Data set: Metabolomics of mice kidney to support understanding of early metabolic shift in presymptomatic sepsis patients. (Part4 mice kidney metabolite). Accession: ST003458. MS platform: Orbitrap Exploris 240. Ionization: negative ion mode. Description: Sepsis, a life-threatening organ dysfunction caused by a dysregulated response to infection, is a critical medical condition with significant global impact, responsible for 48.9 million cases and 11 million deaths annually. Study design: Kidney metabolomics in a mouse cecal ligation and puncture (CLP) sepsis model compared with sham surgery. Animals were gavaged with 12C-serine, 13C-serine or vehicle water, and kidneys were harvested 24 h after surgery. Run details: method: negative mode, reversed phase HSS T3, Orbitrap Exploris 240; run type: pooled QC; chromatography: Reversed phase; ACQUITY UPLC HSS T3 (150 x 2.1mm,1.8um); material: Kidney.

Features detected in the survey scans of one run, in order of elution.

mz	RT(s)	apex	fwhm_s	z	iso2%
197.940	18	1.0e5	34	-	-
138.860	18	6.2e4	22	-	-
170.941	19	3.0e5	52	-	-
465.787	19	2.3e5	17	1	-
307.856	19	2.3e5	45	-	-
154.947	19	1.5e5	52	-	-
100.905	19	1.1e5	6	-	-
362.875	19	8.7e4	8	1	-
654.720	19	6.4e4	9	1	-
98.907	19	3.4e5	9	-	-
180.900	19	2.8e5	21	-	-
344.866	19	2.6e5	14	1	27
239.903	19	2.0e5	35	-	-
136.910	19	2.0e5	13	-	-
308.864	19	1.9e5	7	-	-
326.830	19	1.9e5	8	1	35
494.790	19	1.6e5	9	1	-
144.943	19	1.6e5	14	-	-
170.871	19	1.3e5	23	-	-
349.868	19	1.0e5	7	-	-
416.797	19	9.9e4	16	1	37
145.941	19	9.4e4	7	-	-
453.786	19	9.1e4	16	-	-
188.933	19	8.2e4	14	-	-
554.719	19	8.1e4	9	-	-
498.785	19	7.8e4	46	-	-
482.790	19	7.7e4	9	1	84
148.919	19	7.0e4	19	-	-
262.858	19	7.0e4	6	-	-
334.864	19	6.7e4	8	-	-
138.907	19	6.7e4	13	-	-
121.913	19	6.3e4	12	-	-
100.953	19	6.2e4	9	-	-
159.869	20	1.1e5	22	-	-
182.897	20	1.0e5	12	-	-
335.862	20	6.1e4	9	-	-
200.933	22	8.1e4	43	-	-
461.795	22	1.3e5	34	-	-
157.872	23	4.0e5	22	-	-
136.863	23	3.9e5	17	-	-
196.941	23	1.2e5	43	-	-
334.838	23	1.1e5	17	1	42
178.880	24	6.3e4	20	-	-
232.764	25	1.0e5	17	-	-
210.885	25	7.2e4	20	-	-
230.766	25	6.6e4	16	-	-
212.882	25	5.9e4	16	-	-
234.761	26	7.4e4	17	-	-
315.864	33	9.5e4	46	-	-
242.887	36	6.4e4	38	-	-
129.936	42	2.7e5	3	-	-
100.934	42	2.6e5	3	-	-
163.847	42	2.3e5	33	-	-
219.863	42	2.0e5	34	-	-
129.867	42	1.7e5	34	-	-
91.912	42	1.2e5	41	-	-
85.947	42	8.5e4	5	-	-
165.844	42	6.2e4	33	-	-
125.899	42	5.9e4	41	-	-
352.853	45	7.8e4	50	-	-
102.934	47	8.5e4	23	-	-
187.874	47	2.2e5	35	-	-
169.907	47	7.8e4	55	-	-
155.910	48	6.5e4	43	-	-
199.899	49	2.1e5	54	-	-
161.850	50	1.8e5	34	-	-
123.902	50	1.8e5	45	-	-
252.916	50	7.9e4	38	-	-
210.879	51	6.5e4	31	-	-
153.913	52	2.0e5	42	-	-
223.902	52	1.5e5	39	-	-
189.871	52	1.4e5	36	-	-
133.907	52	1.2e5	44	-	-
213.873	52	1.2e5	34	-	-
123.878	52	1.1e5	34	-	-
143.884	52	1.0e5	34	-	-
265.890	52	9.3e4	27	-	-
275.919	52	8.7e4	31	-	-
293.885	52	8.5e4	26	-	-
334.838	55	9.5e4	6	-	-
229.874	55	2.2e5	60	-	-
160.842	55	2.0e5	6	-	-
126.881	55	1.4e5	7	-	-
128.878	55	9.1e4	7	-	-
172.868	55	9.1e4	8	-	-
231.871	55	8.3e4	59	-	-
349.868	55	7.1e4	15	-	-
183.848	55	6.6e4	5	-	-
164.836	55	6.6e4	6	-	-
138.907	55	6.4e4	5	-	-
195.811	56	6.3e4	29	-	-
197.808	57	8.2e4	29	-	-
187.861	57	6.8e4	7	-	-
162.839	57	2.0e5	6	-	-
209.834	58	1.6e5	34	-	-
238.875	59	1.2e5	35	-	-
148.879	59	9.8e4	36	-	-
228.846	59	6.2e4	32	-	-
143.935	60	1.7e5	54	-	-
233.931	60	1.7e5	54	-	-
248.904	60	1.1e5	40	-	-
220.909	60	7.6e4	37	-	-
163.941	61	3.1e5	51	-	-
131.984	61	3.0e5	4	1	-
418.894	61	2.8e5	4	1	23
129.936	61	2.5e5	5	-	-
386.939	61	2.5e5	3	-	-
179.936	61	1.9e5	52	-	-
178.949	61	1.7e5	4	-	-
289.949	61	1.6e5	4	1	29
516.897	61	1.3e5	3	1	56
275.906	61	1.3e5	4	-	-
532.874	61	1.3e5	3	1	33
115.990	61	1.3e5	3	-	-
387.940	61	1.1e5	3	-	-
262.930	61	9.4e4	4	-	-
173.926	61	9.4e4	5	-	-
244.964	61	8.4e4	3	-	-
102.989	61	7.9e4	4	-	-
85.947	61	7.4e4	5	-	-
205.936	61	6.3e4	52	-	-
304.871	62	3.6e5	4	1	53
302.874	62	3.1e5	3	1	-
312.903	62	2.1e5	3	-	-
314.900	62	1.6e5	3	1	61
320.886	62	1.4e5	4	-	-
434.867	62	1.4e5	4	1	29
325.881	62	1.2e5	3	-	-
303.913	62	1.0e5	24	-	-
274.879	62	9.6e4	3	-	-
276.876	62	9.6e4	3	-	-
154.933	62	9.1e4	3	-	-
144.904	62	8.8e4	3	-	-
388.936	62	8.8e4	3	-	-
340.946	62	8.4e4	3	1	37
327.877	62	8.2e4	3	-	-
268.913	62	6.2e4	3	-	-
156.930	62	6.0e4	3	-	-
304.909	62	3.6e5	4	1	23
136.872	62	2.1e5	4	-	-
134.875	62	1.8e5	3	-	-
172.830	62	1.5e5	4	-	-
294.880	62	1.4e5	4	1	51
180.862	62	1.0e5	3	-	-
178.865	62	8.1e4	3	-	-
170.833	63	2.7e5	4	-	-
625.186	63	2.0e5	3	-	-
168.836	63	1.7e5	3	-	-
174.829	63	7.2e4	3	-	-
226.966	64	3.4e5	2	-	-
161.093	64	1.6e5	3	-	-
98.907	64	9.0e4	3	-	-
259.022	64	1.3e5	7	-	-
242.944	64	1.0e5	3	-	-
323.146	64	6.5e4	3	-	-
281.073	65	1.9e5	3	-	-
98.974	65	1.5e5	3	-	-
328.880	65	1.4e5	3	-	-
258.916	65	1.3e5	3	-	-
326.903	65	1.3e5	3	-	-
394.891	65	1.2e5	3	-	-
564.831	65	1.1e5	3	-	-
84.991	65	9.6e4	3	-	-
186.930	65	8.1e4	3	-	-
198.918	66	4.6e5	3	-	-
157.872	66	3.9e5	3	-	-
232.902	66	3.0e5	3	-	-
176.936	66	2.7e5	3	-	-
130.958	66	2.4e5	3	-	-
194.946	66	1.8e5	3	-	-
260.999	66	3.7e5	3	-	-
276.972	66	2.5e5	5	-	-
274.888	66	9.9e4	2	-	-
132.946	67	3.7e5	3	-	-
120.012	67	2.8e5	3	-	-
258.038	67	2.1e5	3	-	-
180.059	67	1.1e5	3	-	-
136.910	67	9.3e4	3	-	-
191.995	68	3.8e5	3	-	-
197.940	68	3.7e5	2	-	-
125.873	68	3.0e5	5	-	-
209.834	68	2.9e5	3	-	-
307.151	68	2.8e5	4	-	-
199.937	68	1.8e5	2	-	-
216.135	68	1.6e5	4	-	-
201.071	68	1.6e5	5	-	-
261.023	68	1.0e5	4	-	-
203.087	68	9.4e4	5	-	-
166.051	68	8.9e4	88	-	-
73.030	68	8.2e4	3	-	-
203.074	68	7.0e4	6	-	-
257.982	68	2.9e5	3	-	-
115.004	68	2.1e5	4	-	-
221.984	68	1.8e5	2	-	-
79.957	68	1.8e5	3	-	-
127.870	68	1.8e5	4	-	-
273.956	68	1.6e5	2	-	-
125.007	68	1.5e5	3	-	-
114.020	68	1.3e5	3	-	-
125.004	68	1.2e5	2	-	-
